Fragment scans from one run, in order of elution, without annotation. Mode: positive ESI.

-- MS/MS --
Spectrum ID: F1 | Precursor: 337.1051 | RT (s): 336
M/Z        rel_int
---------------------
113.061    29
123.055    55
124.110    31
132.012    44
150.965    61
166.000    46
167.017    44
170.027    44
194.010    44
209.130    39
223.025    37
224.955    64
237.136    33
239.977    35
263.010    105
327.125    53
335.219    68
337.105    1000

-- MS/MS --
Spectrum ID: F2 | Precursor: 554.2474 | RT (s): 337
M/Z        rel_int
---------------------
108.107    33
184.069    29
246.014    20
409.017    27
478.099    29
482.183    28
484.069    19
500.222    109
501.217    24
505.128    20
518.185    26
518.225    89
519.217    22
536.241    137
537.233    54
538.275    46
540.224    29
554.246    1000

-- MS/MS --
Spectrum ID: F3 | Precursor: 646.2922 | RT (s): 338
M/Z        rel_int
---------------------
500.211    86
518.226    77
536.237    104
537.241    52
554.243    1000
555.250    251
556.248    137
572.254    81
646.293    41

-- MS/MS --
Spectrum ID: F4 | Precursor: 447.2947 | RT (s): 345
M/Z        rel_int
---------------------
140.075    27
208.977    29
224.975    29
238.986    29
248.980    27
255.196    25
260.007    29
263.050    26
278.890    27
348.003    36
366.706    30
371.960    27
382.006    25
401.186    28
427.065    35
445.183    55
445.219    33
447.296    1000

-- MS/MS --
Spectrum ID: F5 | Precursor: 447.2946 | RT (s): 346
M/Z        rel_int
---------------------
150.013    32
179.018    32
201.965    31
239.985    32
250.974    29
252.026    29
255.038    32
296.124    37
303.984    43
330.956    42
353.091    36
354.105    45
367.993    47
441.148    31
445.204    56
445.233    64
445.294    42
447.295    1000

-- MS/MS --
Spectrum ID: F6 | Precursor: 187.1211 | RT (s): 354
M/Z        rel_int
---------------------
119.082    104
140.030    168
148.994    75
151.073    86
162.994    79
163.049    39
163.111    136
164.987    61
171.102    61
181.010    115
181.919    104
181.947    86
187.122    1000

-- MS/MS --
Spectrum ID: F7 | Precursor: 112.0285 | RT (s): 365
M/Z        rel_int
---------------------
75.042     44
84.015     19
89.000     62
90.016     128
93.021     417
94.021     41
97.012     65
99.019     49
99.070     36
100.986    65
110.014    39
112.029    1000

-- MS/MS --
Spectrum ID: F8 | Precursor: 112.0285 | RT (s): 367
M/Z        rel_int
---------------------
93.020     349
97.008     77
99.020     32
100.011    18
103.023    22
106.030    40
109.037    35
112.028    1000

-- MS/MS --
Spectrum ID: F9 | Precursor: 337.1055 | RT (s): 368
M/Z        rel_int
---------------------
101.065    67
132.962    54
133.014    41
146.024    50
177.973    60
189.033    47
209.187    49
240.909    50
262.930    45
263.002    92
267.113    45
274.124    56
285.051    47
301.105    73
319.927    58
335.182    64
335.215    50
337.106    1000

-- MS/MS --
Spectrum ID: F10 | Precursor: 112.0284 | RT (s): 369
M/Z        rel_int
---------------------
84.012     62
86.993     49
88.001     47
90.011     58
93.020     404
96.012     81
98.007     60
99.018     103
100.991    66
102.028    77
103.019    109
109.018    60
110.015    49
112.030    1000

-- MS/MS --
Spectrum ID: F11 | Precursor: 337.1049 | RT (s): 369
M/Z        rel_int
---------------------
139.115    78
144.030    81
148.838    97
150.074    62
151.010    57
184.076    78
189.035    81
205.020    69
205.073    92
217.990    126
230.117    69
254.037    78
256.002    76
263.005    73
265.921    78
287.131    59
335.196    133
337.107    1000

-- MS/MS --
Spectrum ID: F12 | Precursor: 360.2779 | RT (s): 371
M/Z        rel_int
---------------------
85.025     222
105.037    115
117.070    137
144.099    103
145.050    205
150.055    103
183.031    111
191.031    115
228.929    111
241.054    128
256.194    128
273.192    137
297.181    107
307.096    107
312.013    115
318.958    120
322.995    107
360.279    1000

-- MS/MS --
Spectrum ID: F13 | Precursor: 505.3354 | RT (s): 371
M/Z        rel_int
---------------------
101.069    35
214.075    31
257.112    32
260.173    27
299.135    32
301.119    29
357.031    30
379.022    28
387.025    36
403.975    33
451.498    33
465.932    35
466.274    34
484.258    41
485.358    37
493.490    37
502.471    36
505.335    1000

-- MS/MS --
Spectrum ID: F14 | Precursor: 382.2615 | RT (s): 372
M/Z        rel_int
---------------------
85.032     59
91.055     61
96.090     58
122.107    50
133.104    79
135.113    49
144.101    81
161.136    52
172.008    81
177.126    88
204.138    77
205.037    67
232.118    360
284.265    54
303.139    79
320.179    56
345.268    63
382.258    1000

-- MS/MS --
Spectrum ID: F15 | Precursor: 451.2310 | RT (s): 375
M/Z        rel_int
---------------------
175.190    38
190.931    29
202.130    26
214.080    28
227.016    31
253.989    27
266.210    26
284.116    26
296.947    35
338.403    26
339.942    31
348.203    26
418.845    31
432.438    28
433.003    27
448.286    31
449.234    58
451.232    1000

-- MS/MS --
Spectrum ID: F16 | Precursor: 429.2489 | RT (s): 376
M/Z        rel_int
---------------------
115.038    113
135.042    117
149.013    121
153.035    145
181.055    141
191.103    324
192.113    223
209.119    641
210.118    152
237.113    1000
265.168    148
293.176    492
348.727    191
349.664    145
355.168    184
356.755    129
411.241    707
429.247    539

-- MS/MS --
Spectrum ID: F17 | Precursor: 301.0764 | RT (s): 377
M/Z        rel_int
---------------------
143.085    89
167.035    65
203.070    32
218.167    43
221.134    41
238.986    48
239.093    43
239.137    48
242.023    63
242.980    41
248.001    43
253.105    43
262.057    80
266.274    48
266.995    56
288.985    30
291.011    61
301.078    1000

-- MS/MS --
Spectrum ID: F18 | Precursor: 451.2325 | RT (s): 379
M/Z        rel_int
---------------------
171.064    77
172.096    68
173.079    53
195.105    46
221.187    65
255.050    49
260.085    44
353.067    53
353.128    46
361.049    46
368.096    75
382.994    61
402.088    70
407.723    58
420.382    68
431.143    55
449.214    106
451.229    1000

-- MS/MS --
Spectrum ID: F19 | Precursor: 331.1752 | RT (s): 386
M/Z        rel_int
---------------------
85.029     84
113.060    1000
131.003    63
149.058    359
167.021    70
213.859    73
228.102    63
228.991    118
239.051    70
249.007    118
255.994    146
257.015    112
261.089    98
269.126    80
285.025    125
291.107    80
293.970    80
311.018    73

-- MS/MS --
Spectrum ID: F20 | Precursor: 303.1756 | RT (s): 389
M/Z        rel_int
---------------------
112.014    113
113.053    109
142.156    89
156.985    89
157.073    99
157.106    76
178.995    113
185.090    76
200.149    298
202.159    119
230.016    96
232.120    93
238.999    86
241.126    83
256.009    109
257.008    122
301.255    79
303.175    1000

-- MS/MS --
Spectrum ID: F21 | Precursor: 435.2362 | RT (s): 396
M/Z        rel_int
---------------------
167.024    90
181.965    138
184.072    138
184.902    96
184.974    87
186.993    83
204.002    103
220.021    103
221.095    93
228.971    93
294.106    125
313.308    83
337.133    106
361.024    87
371.054    125
381.142    119
430.822    119
435.234    1000

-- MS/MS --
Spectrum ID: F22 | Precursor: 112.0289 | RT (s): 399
M/Z        rel_int
---------------------
79.019     54
88.025     66
93.021     406
98.010     112
99.021     104
107.013    63
112.029    1000

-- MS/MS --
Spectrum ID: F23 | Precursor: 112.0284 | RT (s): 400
M/Z        rel_int
---------------------
75.010     62
84.015     106
90.014     73
93.020     521
99.014     78
105.987    70
106.013    112
109.040    98
112.027    1000

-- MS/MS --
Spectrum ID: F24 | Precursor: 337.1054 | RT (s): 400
M/Z        rel_int
---------------------
131.003    201
151.093    84
166.980    107
173.135    64
175.093    87
184.917    70
196.953    94
203.003    67
205.040    131
206.153    74
243.009    84
262.007    114
281.021    77
289.966    124
298.023    84
316.056    131
335.150    84
337.107    1000

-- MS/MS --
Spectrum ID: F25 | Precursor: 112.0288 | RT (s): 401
M/Z        rel_int
---------------------
75.010     53
84.019     53
88.023     57
90.985     20
93.020     465
97.024     76
99.008     45
99.020     47
99.064     37
100.015    42
112.028    1000

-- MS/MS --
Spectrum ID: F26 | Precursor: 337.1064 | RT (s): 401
M/Z        rel_int
---------------------
129.039    70
149.013    55
151.008    70
167.019    102
181.982    73
220.852    55
220.999    96
239.030    78
243.115    67
259.025    81
263.009    110
276.167    55
279.008    70
290.980    67
292.173    78
307.035    99
335.215    55
337.106    1000

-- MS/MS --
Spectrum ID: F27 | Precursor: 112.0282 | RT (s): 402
M/Z        rel_int
---------------------
88.010     43
90.018     43
93.020     330
97.011     74
97.028     29
98.950     50
99.020     254
106.018    29
106.026    36
112.028    1000

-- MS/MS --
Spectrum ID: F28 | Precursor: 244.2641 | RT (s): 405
M/Z        rel_int
---------------------
86.097     98
116.997    101
119.083    81
170.999    78
185.039    61
189.050    61
213.063    112
215.061    61
225.179    47
226.254    84
240.030    57
244.266    1000

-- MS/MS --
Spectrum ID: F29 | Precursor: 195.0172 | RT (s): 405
M/Z        rel_int
---------------------
116.945    375
131.002    607
135.047    1000
139.075    322
149.010    197
167.023    447
170.945    286
185.020    750

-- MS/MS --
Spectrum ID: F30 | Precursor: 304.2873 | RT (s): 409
M/Z        rel_int
---------------------
123.083    81
131.004    107
139.033    72
142.981    95
147.112    78
188.022    72
190.096    86
204.987    86
211.016    101
230.028    69
241.071    63
251.992    75
256.262    107
263.005    61
263.922    75
277.917    127
289.241    72
304.288    1000

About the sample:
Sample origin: Mus musculus
MS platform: Bruker impact HD (Q-TOF)
Preparation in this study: Tissue and biofluid extracts analysed by LC-MS/MS on a Bruker impact HD Q-TOF.
Time: embryonic day 17.5
Material: fetal liver
Treatment: saline (vehicle control)
Data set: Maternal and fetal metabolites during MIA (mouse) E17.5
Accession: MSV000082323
